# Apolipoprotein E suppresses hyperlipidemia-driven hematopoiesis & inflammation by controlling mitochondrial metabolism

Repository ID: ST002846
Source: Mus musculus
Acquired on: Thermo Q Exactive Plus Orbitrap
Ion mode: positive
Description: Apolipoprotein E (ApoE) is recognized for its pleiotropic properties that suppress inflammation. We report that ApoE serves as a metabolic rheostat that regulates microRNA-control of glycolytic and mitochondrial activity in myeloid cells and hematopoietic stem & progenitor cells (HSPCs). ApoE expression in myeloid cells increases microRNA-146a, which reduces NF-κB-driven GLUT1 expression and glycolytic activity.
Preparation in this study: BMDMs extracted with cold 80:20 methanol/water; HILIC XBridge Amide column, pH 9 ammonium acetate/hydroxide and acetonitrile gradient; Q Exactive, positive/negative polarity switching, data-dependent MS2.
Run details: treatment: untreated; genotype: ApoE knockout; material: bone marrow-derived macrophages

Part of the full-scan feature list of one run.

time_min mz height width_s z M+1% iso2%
3.23 292.2484 6.9e5 7 - - -
3.23 345.1309 6.7e5 10 - - -
3.23 593.3655 6.6e5 8 - - -
3.23 390.2046 5.9e5 7 - - -
3.23 307.1751 5.9e5 8 - - -
3.23 404.1797 5.3e5 7 - - -
3.23 253.1797 5.1e5 13 - - -
3.23 121.0648 4.5e5 7 - - -
3.23 329.1571 4.3e5 8 - - -
3.23 743.4326 4.3e5 7 - - -
3.23 293.1732 4.1e5 10 - - -
3.23 308.1855 3.8e5 7 - - -
3.23 336.2742 3.8e5 13 - - -
3.23 198.0527 3.7e5 12 - - -
3.23 348.2744 3.5e5 18 - - -
3.23 275.2217 3.2e5 8 - - -
3.23 239.1279 3.1e5 8 - - -
3.23 287.2582 2.9e5 7 - - -
3.23 265.0837 2.9e5 7 - - -
3.23 159.1128 2.4e5 40 - - -
3.23 337.1414 2.0e5 20 - - -
3.26 291.2531 1.1e6 12 - - -
3.26 790.5869 8.3e5 7 - - -
3.26 732.5446 7.5e5 8 - - -
3.26 753.4734 6.9e5 7 - - -
3.26 227.1279 6.6e5 10 - - -
3.26 616.4615 6.5e5 8 - - -
3.26 776.5712 6.1e5 7 - - -
3.26 811.5149 5.9e5 7 - - -
3.26 344.2431 5.6e5 18 - - -
3.26 334.2587 5.4e5 17 - - -
3.26 211.1693 4.8e5 10 - - -
3.26 834.6130 4.8e5 7 - - -
3.26 660.4867 4.7e5 5 - - -
3.26 244.2272 4.4e5 7 - - -
3.26 273.2426 4.0e5 7 - - -
3.26 290.1964 3.9e5 10 - - -
3.26 376.2337 3.7e5 20 - - -
3.26 264.1807 3.7e5 8 - - -
3.26 290.2327 3.5e5 8 - - -
